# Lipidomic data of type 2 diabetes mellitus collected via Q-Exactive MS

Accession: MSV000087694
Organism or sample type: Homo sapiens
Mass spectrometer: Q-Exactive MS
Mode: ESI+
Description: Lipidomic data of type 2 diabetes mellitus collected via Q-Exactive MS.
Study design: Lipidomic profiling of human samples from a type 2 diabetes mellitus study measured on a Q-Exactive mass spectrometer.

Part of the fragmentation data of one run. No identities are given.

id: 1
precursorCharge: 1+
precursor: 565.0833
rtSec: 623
masses: [195.036,116.968,371.054,329.007,85.029,268.950,310.997,89.060,118.984,184.856,196.039,159.015,372.055,353.042,134.979,192.898,152.989]
heights: [100,63,62,10,8,7,6,4,4,4,3,3,3,3,3,2,2]

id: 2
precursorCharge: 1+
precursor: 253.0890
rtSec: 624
masses: [59.061,195.036,116.968,108.927,168.984,132.963,126.937,150.956,193.003,92.022]
heights: [100,44,40,31,21,10,6,4,3,3]

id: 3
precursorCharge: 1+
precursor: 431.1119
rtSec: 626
masses: [116.968,195.036,237.083,165.091,166.094,134.979,164.083,152.989,238.086,57.071,60.081,90.977,71.086]
heights: [100,79,78,24,10,8,3,3,3,3,2,2,2]

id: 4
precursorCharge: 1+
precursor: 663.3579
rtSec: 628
masses: [217.018,469.328,184.073,495.266,327.078,383.138,607.390,92.019,439.203,470.332,551.323,57.071,86.097,646.632]
heights: [100,44,37,17,10,9,8,5,4,4,3,3,3,2]

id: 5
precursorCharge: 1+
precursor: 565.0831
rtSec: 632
masses: [195.036,371.054,116.968,329.007,268.950,310.996,89.060,85.029,372.058,184.856,118.984,159.015,353.042,196.039,192.898,134.978,133.086]
heights: [100,69,58,9,6,5,4,4,4,4,4,3,2,2,2,2,2]

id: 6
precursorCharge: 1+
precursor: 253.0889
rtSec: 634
masses: [59.061,195.036,116.968,108.927,168.984,132.963,126.937,211.031,150.956,92.023,193.002]
heights: [100,45,44,29,20,8,5,3,3,3,2]

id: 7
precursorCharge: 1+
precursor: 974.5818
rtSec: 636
masses: [184.073,780.553,86.097,125.000,781.555]
heights: [100,28,16,10,6]

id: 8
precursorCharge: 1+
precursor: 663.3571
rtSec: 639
masses: [217.018,469.328,495.267,439.201,607.390,184.073,383.140,470.333,92.024,327.078,57.071,92.019,551.330]
heights: [100,62,15,12,9,9,6,4,4,3,3,3,3]

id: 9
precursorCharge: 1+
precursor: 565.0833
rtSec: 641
masses: [195.036,371.054,116.968,329.006,268.950,89.060,310.996,211.180,372.057,118.984,159.015,353.042,184.856,133.086,134.979,138.091,192.897]
heights: [100,70,61,8,7,6,5,5,4,4,3,3,2,2,2,2,2]

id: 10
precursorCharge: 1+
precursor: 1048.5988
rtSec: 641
masses: [184.073,854.567,86.097,125.000,855.571,92.024,185.077]
heights: [100,31,22,12,8,2,2]

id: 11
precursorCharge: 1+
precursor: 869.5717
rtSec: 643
masses: [184.073,86.097,675.543,125.000,676.545]
heights: [100,14,13,8,2]

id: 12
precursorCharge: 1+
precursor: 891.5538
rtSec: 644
masses: [697.524,514.459,86.097,638.451,146.982,698.528,515.462,184.073,71.074,639.451,474.466]
heights: [100,78,35,29,28,16,11,7,4,4,3]

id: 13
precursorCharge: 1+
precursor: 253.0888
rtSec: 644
masses: [59.061,116.968,108.927,195.036,168.984,132.963,126.937,150.956,193.002,211.031]
heights: [100,49,46,45,26,14,7,6,4,2]

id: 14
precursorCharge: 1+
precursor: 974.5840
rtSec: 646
masses: [184.073,780.553,86.097,125.000,781.556]
heights: [100,27,17,9,6]

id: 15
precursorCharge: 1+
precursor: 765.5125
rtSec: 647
masses: [184.073,697.524,514.459,86.097,146.982,638.450,698.530,515.465,125.000,60.081,71.074,639.457,474.466]
heights: [100,72,63,44,25,23,11,10,8,5,4,2,2]

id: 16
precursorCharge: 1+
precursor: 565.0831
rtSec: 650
masses: [195.036,371.054,116.968,329.007,268.949,89.060,310.996,118.984,184.856,372.057,159.015,134.979,192.897,353.044,196.040]
heights: [100,72,62,8,7,6,6,5,4,3,3,3,2,2,2]

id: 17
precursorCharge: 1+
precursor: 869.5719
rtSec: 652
masses: [184.073,86.097,675.543,125.000]
heights: [100,14,12,7]

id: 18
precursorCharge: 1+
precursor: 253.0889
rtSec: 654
masses: [59.061,116.968,195.036,108.927,168.984,132.963,126.937,150.956,211.031]
heights: [100,47,46,26,20,9,5,3,3]

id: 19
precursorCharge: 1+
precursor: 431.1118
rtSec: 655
masses: [116.968,195.036,237.083,167.070,134.979,165.091,152.989,92.019,85.065]
heights: [100,99,73,16,10,5,3,3,2]

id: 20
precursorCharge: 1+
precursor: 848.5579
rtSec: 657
masses: [184.073,86.097,848.555,125.000,60.082,146.982]
heights: [100,19,12,10,3,2]

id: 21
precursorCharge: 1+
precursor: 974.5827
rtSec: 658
masses: [184.073,780.553,86.097,125.000,781.557,104.107]
heights: [100,27,17,9,5,2]

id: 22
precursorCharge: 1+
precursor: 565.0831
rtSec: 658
masses: [195.036,371.054,116.968,329.007,268.950,310.996,89.060,184.856,372.057,118.984,159.015,353.044,133.086,196.039,134.979,192.897]
heights: [100,79,58,10,7,7,5,4,4,4,3,3,3,3,2,2]

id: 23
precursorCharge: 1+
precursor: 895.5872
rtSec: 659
masses: [184.073,86.097,701.559,125.000,702.560]
heights: [100,14,14,7,2]

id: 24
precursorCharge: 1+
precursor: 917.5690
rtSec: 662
masses: [723.540,540.474,86.097,146.982,664.467,724.542,541.479,184.073,665.468,500.481,71.073,518.492]
heights: [100,74,33,29,26,17,9,5,4,3,3,2]

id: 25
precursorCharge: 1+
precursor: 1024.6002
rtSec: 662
masses: [184.073,830.568,86.097,125.000,831.574]
heights: [100,32,16,11,5]

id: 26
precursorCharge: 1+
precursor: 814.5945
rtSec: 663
masses: [184.073,544.339,86.097,125.000,60.081,185.077,104.107,545.341]
heights: [100,19,15,8,3,2,2,2]

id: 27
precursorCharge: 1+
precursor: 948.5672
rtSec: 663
masses: [184.073,754.537,86.097,125.000,755.540,185.076]
heights: [100,30,17,9,4,2]

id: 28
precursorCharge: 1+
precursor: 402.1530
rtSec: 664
masses: [374.147,92.020,402.153,241.095,70.053,83.061,173.021,375.149,341.361,212.069,229.094,200.068,331.129,216.062,105.070,257.091,108.081,69.046,159.043,203.142,374.100,53.074,117.994]
heights: [100,16,15,14,14,13,11,10,10,5,5,4,4,4,4,4,3,3,3,3,3,2,2]

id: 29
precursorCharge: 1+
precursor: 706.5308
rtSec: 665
masses: [184.073,185.077,86.097,186.078,125.000,187.081,706.530,87.100,60.082]
heights: [100,25,19,18,9,5,4,4,4]

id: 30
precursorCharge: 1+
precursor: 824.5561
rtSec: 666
masses: [184.073,86.097,824.557,125.000,60.082]
heights: [100,18,11,10,3]

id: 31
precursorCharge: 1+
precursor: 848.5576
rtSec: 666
masses: [184.073,86.097,848.552,125.000,185.076,146.982,60.081,104.107]
heights: [100,21,11,9,4,3,3,2]

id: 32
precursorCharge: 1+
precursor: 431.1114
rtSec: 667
masses: [116.968,195.036,237.083,92.022,134.979,167.070,165.090,152.989,259.309,83.086,303.255,150.931]
heights: [100,73,69,16,5,5,3,3,3,2,2,2]

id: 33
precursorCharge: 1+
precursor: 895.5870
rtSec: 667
masses: [184.073,701.558,86.097,125.000,702.562]
heights: [100,14,13,8,2]

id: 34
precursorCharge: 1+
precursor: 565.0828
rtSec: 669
masses: [195.036,371.054,116.968,89.060,329.008,268.950,310.996,133.086,372.057,118.984,159.015,184.856,177.113,92.021]
heights: [100,69,59,11,8,7,7,7,5,4,3,3,3,3]

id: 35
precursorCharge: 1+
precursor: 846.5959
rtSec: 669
masses: [184.073,86.097,146.982,627.498,92.022,125.000,787.462,60.082,71.074]
heights: [100,34,21,20,10,10,6,5,4]

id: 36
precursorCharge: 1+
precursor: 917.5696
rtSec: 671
masses: [723.540,540.475,86.097,146.982,664.467,724.543,541.479,92.022,71.074,184.074,500.482,665.474]
heights: [100,74,28,27,24,18,9,4,4,3,3,3]

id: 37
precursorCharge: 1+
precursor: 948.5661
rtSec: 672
masses: [184.073,754.537,86.097,125.000,755.540]
heights: [100,28,16,9,6]

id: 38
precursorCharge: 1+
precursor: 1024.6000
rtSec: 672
masses: [184.073,830.569,86.097,125.000,831.572]
heights: [100,33,18,10,7]

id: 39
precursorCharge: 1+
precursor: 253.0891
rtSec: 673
masses: [59.061,116.968,195.036,108.927,168.984,132.963,126.937,92.022,150.956]
heights: [100,53,44,42,26,10,6,4,2]

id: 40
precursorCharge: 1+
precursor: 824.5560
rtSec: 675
masses: [184.073,86.097,824.556,125.000,60.082]
heights: [100,17,13,9,3]

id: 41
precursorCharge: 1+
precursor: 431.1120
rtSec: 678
masses: [116.968,195.036,237.083,134.978,85.065,167.070,165.091,238.086]
heights: [100,99,80,9,3,3,3,2]

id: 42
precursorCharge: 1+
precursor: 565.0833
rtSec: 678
masses: [195.036,371.054,116.968,329.007,268.949,310.996,89.060,372.057,118.984,353.044,184.856,159.015,134.978,196.039,192.898]
heights: [100,70,61,10,7,6,4,4,4,3,3,3,2,2,2]

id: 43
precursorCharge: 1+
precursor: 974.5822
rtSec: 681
masses: [184.073,780.553,86.097,125.000,781.554,185.077]
heights: [100,30,19,11,7,2]

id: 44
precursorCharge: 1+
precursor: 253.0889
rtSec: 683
masses: [59.061,116.968,195.036,108.927,168.984,132.963,126.937,211.031,150.955,193.002]
heights: [100,50,46,37,28,11,6,4,4,4]

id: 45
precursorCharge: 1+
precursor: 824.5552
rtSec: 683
masses: [184.073,86.097,824.557,125.000,60.082,102.055]
heights: [100,20,13,10,4,2]

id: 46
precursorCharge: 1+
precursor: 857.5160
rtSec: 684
masses: [184.073,283.019,86.097,125.000,857.517,185.077,81.071,67.055,95.086,575.501,60.081,109.101,203.053]
heights: [100,40,20,11,11,6,5,4,4,3,3,2,2]

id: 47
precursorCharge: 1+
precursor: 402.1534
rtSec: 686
masses: [374.147,241.095,402.155,83.061,375.150,173.021,216.063,212.067,92.023,70.053,257.090,229.095,105.070,200.068,359.130,198.052,159.042,188.068,267.078,89.060,118.065,266.128,58.066,210.234,374.195,271.129,338.183,120.081]
heights: [100,17,15,12,11,10,9,9,9,9,5,5,4,4,4,3,3,3,3,3,3,2,2,2,2,2,2,2]

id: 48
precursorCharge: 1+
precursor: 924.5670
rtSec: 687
masses: [184.073,730.537,86.097,125.000,731.543]
heights: [100,26,14,8,4]

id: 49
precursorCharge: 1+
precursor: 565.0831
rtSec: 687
masses: [195.036,116.968,371.054,329.007,89.060,268.950,310.997,353.041,118.984,159.015,133.086,184.857,372.056,134.978,192.897,196.039]
heights: [100,64,63,9,7,7,5,4,4,4,4,3,3,3,3,2]

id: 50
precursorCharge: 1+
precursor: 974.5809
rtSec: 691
masses: [184.073,780.553,86.097,125.000,781.560]
heights: [100,28,19,10,5]

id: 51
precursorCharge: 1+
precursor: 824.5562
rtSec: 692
masses: [184.073,86.097,824.556,125.000,60.082]
heights: [100,18,12,9,4]
